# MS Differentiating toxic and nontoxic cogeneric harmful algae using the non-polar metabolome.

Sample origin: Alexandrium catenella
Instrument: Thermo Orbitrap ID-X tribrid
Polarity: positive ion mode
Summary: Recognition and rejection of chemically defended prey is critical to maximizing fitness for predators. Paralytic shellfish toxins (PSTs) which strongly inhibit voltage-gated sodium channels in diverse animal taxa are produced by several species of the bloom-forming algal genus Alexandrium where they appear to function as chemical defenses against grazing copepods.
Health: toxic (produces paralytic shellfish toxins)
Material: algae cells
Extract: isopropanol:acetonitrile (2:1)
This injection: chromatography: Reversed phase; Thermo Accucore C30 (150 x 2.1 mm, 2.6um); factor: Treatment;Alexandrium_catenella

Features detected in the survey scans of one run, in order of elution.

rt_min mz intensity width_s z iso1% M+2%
7.59 1572.147 6.1e5 4 - - -
7.59 595.472 6.0e5 4 - - -
7.60 1668.337 3.3e6 3 1 96 63
7.60 896.770 2.8e6 4 1 76 -
7.60 1618.321 1.8e6 3 1 75 -
7.60 726.661 1.7e6 3 1 65 -
7.60 1642.321 1.6e6 3 1 130 77
7.60 882.755 1.1e6 4 1 58 -
7.60 861.637 9.5e5 4 1 51 -
7.60 881.734 9.4e5 6 - - -
7.60 1612.354 7.8e5 3 - - -
7.60 1026.812 6.2e5 6 - - -
7.60 1694.353 5.6e5 4 - - -
7.60 523.472 5.2e5 2 - - -
7.60 1851.148 5.0e5 4 - - -
7.60 931.758 4.7e5 8 - - -
7.60 1611.351 3.9e5 3 - - -
7.61 752.677 2.9e6 4 1 52 12
7.61 1689.397 2.8e6 4 1 115 81
7.61 828.708 2.1e6 4 1 60 -
7.61 802.692 1.4e6 5 - - -
7.61 1020.823 7.6e5 4 1 69 -
7.61 898.750 7.5e5 4 1 79 -
7.61 913.650 7.3e5 3 1 46 -
7.61 794.705 5.4e5 4 - - -
7.61 900.744 9.2e5 4 1 81 -
7.61 1459.081 5.5e5 3 - - -
7.61 832.697 5.4e5 3 - - -
7.61 836.771 3.7e5 3 - - -
7.62 1715.413 2.1e6 4 1 128 -
7.62 1721.371 1.2e6 6 - - -
7.62 1797.402 1.1e6 4 - - -
7.62 1720.367 5.8e5 6 - - -
7.62 882.737 5.0e5 4 - - -
7.62 810.755 4.1e5 2 - - -
7.63 1767.440 2.6e6 6 - - -
7.63 1791.444 2.5e6 4 1 127 -
7.63 1765.428 2.3e6 7 - - -
7.63 1771.387 8.6e5 7 - - -
7.64 1742.429 1.3e6 9 - - -
